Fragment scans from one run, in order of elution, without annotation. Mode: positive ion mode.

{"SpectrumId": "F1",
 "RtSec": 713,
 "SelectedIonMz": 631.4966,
 "peaks": {"150.8541": 117,"183.1629": 117,"226.9444": 99,"228.8320": 113,"236.1306": 97,"237.2499": 105,"281.2436": 107,"373.3065": 97,"411.9770": 90,"416.3788": 97,"418.2487": 136,"474.3157": 922,"474.3736": 163,"475.3170": 207,"475.4059": 110,"476.3153": 110,"530.3770": 785,"531.3759": 271,"585.3387": 145,"586.4367": 999,"586.5032": 141,"587.4401": 210,"587.4877": 174,"588.4303": 110,"628.7419": 99,"629.3971": 92,"629.4453": 102,"629.7642": 99}}

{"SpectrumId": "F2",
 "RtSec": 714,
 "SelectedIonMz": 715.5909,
 "peaks": {"122.0510": 112,"130.0695": 103,"130.1600": 999,"131.0780": 103,"131.1655": 141,"165.0898": 178,"209.0383": 105,"226.9474": 151,"274.1775": 105,"335.8634": 110,"367.2320": 136,"399.1068": 126,"418.2387": 172,"474.3118": 269,"474.3649": 136,"475.3233": 134,"530.3729": 499,"531.2985": 110,"531.3818": 112,"586.4362": 447,"587.4431": 168,"601.8493": 122,"605.3128": 118,"611.3920": 114,"660.4611": 114,"661.3575": 139,"679.4163": 110,"713.4451": 196}}

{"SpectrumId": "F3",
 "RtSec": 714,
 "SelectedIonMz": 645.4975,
 "peaks": {"118.9762": 43,"123.9382": 42,"124.0888": 58,"148.0327": 45,"177.0933": 53,"267.2663": 43,"443.2510": 43,"460.8116": 63,"467.4197": 54,"467.4670": 43,"499.4985": 43,"503.0057": 50,"507.0219": 48,"530.3777": 56,"562.3483": 49,"586.4165": 46,"597.2397": 46,"606.9667": 52,"608.4199": 999,"608.7062": 50,"609.4310": 105,"629.4799": 43,"631.5015": 50,"642.3986": 42,"642.4438": 47,"642.9127": 63,"643.5416": 50,"645.4924": 59}}

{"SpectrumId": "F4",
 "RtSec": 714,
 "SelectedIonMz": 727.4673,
 "peaks": {"87.0427": 118,"144.1762": 146,"157.1022": 179,"165.1000": 146,"167.1806": 130,"177.1171": 137,"177.1515": 155,"200.1236": 210,"206.1489": 158,"229.0847": 125,"229.1478": 139,"247.8313": 203,"261.1656": 120,"273.7070": 158,"298.0328": 146,"309.1405": 148,"313.2013": 120,"365.1435": 167,"546.3693": 151,"561.2599": 122,"573.0433": 118,"685.4359": 160,"685.4905": 125,"686.4409": 309,"686.5337": 158,"704.5318": 122,"713.5040": 127,"727.4659": 999}}

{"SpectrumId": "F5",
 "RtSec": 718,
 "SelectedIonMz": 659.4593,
 "peaks": {"132.9867": 111,"158.9653": 123,"169.1955": 107,"176.0653": 134,"179.0923": 118,"216.1290": 116,"216.9158": 114,"218.9201": 114,"226.9536": 111,"240.0921": 121,"248.1989": 144,"249.2146": 144,"294.2163": 111,"310.8357": 144,"371.1581": 123,"386.9539": 116,"397.3623": 137,"439.3057": 123,"451.5142": 111,"473.2667": 134,"573.3865": 144,"597.3519": 118,"628.4233": 109,"657.1776": 137,"657.3918": 114,"657.4471": 225,"657.6187": 134,"659.4604": 999}}

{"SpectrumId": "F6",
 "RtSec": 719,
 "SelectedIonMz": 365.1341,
 "peaks": {"71.9115": 652,"90.9732": 739,"109.0461": 999,"119.0774": 984,"158.9704": 767,"162.0455": 637,"165.0964": 695,"226.1858": 536,"282.2227": 739,"322.1633": 565,"324.3332": 550,"349.3089": 854,"356.1375": 637,"363.1685": 753,"363.2101": 434}}

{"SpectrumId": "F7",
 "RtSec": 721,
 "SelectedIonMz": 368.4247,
 "peaks": {"80.9484": 56,"99.1120": 29,"118.0692": 55,"183.1921": 35,"184.1647": 26,"184.1998": 43,"184.8857": 29,"185.1913": 42,"187.9527": 32,"194.9667": 34,"197.0931": 32,"242.1925": 55,"270.1921": 45,"283.2603": 48,"324.3273": 135,"325.3223": 55,"336.4027": 23,"338.0594": 23,"348.3600": 29,"351.1893": 33,"351.2303": 29,"360.4287": 27,"364.8731": 19,"366.2262": 19,"368.4249": 999}}

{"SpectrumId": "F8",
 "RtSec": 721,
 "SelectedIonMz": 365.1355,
 "peaks": {"82.9441": 854,"90.9742": 907,"112.9504": 828,"162.0488": 526,"184.0460": 447,"184.8897": 749,"185.1480": 999,"199.1217": 670,"243.0936": 697,"319.9776": 342,"363.2376": 657}}

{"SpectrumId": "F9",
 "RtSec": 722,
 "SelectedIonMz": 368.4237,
 "peaks": {"79.0547": 49,"109.1025": 47,"162.0510": 37,"168.9841": 42,"171.1098": 38,"176.0651": 47,"177.0504": 35,"183.1811": 34,"183.1999": 41,"184.8881": 38,"188.0670": 45,"206.0619": 27,"248.1121": 27,"258.1089": 57,"259.8716": 22,"268.8439": 52,"269.1373": 48,"285.1399": 28,"299.1172": 33,"304.1510": 42,"308.2452": 33,"323.1891": 21,"324.3216": 145,"325.3271": 31,"332.7798": 48,"349.3212": 28,"366.4007": 44,"368.4243": 999}}

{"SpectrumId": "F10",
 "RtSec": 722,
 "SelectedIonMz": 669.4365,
 "peaks": {"85.1032": 92,"118.0928": 124,"123.9466": 92,"173.0918": 109,"175.1299": 99,"203.1248": 90,"215.1318": 110,"217.0660": 93,"269.1406": 117,"283.8925": 144,"315.2899": 104,"356.3637": 95,"362.9234": 112,"430.9083": 100,"460.8867": 93,"468.2006": 92,"511.2545": 99,"543.3419": 99,"577.1315": 105,"587.3101": 109,"603.3355": 110,"622.4350": 97,"640.4227": 93,"666.3704": 109,"666.6584": 109,"667.4456": 119,"667.5491": 117,"669.4385": 999}}

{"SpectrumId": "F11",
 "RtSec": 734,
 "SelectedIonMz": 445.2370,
 "peaks": {"140.0399": 143,"174.0102": 186,"175.0344": 128,"197.1198": 133,"206.8951": 97,"219.2083": 184,"226.9469": 95,"229.1069": 110,"268.7970": 143,"280.9747": 115,"285.8171": 100,"317.0948": 140,"319.0447": 148,"341.1897": 324,"341.2227": 102,"353.2279": 110,"367.2595": 107,"379.1799": 148,"396.8034": 135,"399.2372": 353,"400.2382": 123,"401.2314": 100,"405.0788": 112,"442.3568": 100,"442.3940": 102,"442.4400": 138,"443.2910": 107,"445.2350": 999}}

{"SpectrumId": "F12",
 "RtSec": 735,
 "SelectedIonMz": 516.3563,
 "peaks": {"105.0335": 470,"116.9974": 571,"155.0619": 487,"158.9636": 470,"167.1048": 865,"176.0675": 504,"184.8819": 470,"184.9792": 453,"210.0552": 445,"215.1217": 437,"226.9485": 588,"228.2351": 403,"239.2794": 420,"244.8371": 428,"275.0977": 445,"297.1593": 445,"320.8546": 495,"320.9828": 437,"330.9820": 588,"331.0110": 495,"333.0032": 437,"367.1985": 420,"469.1538": 512,"470.3134": 437,"474.2095": 487,"513.2093": 537,"514.4183": 588,"516.3571": 999}}

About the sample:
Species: Staphylococcus aureus
Instrument: maXis
Material: bacterial culture
Data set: Microbial Demo Data ASM 2017
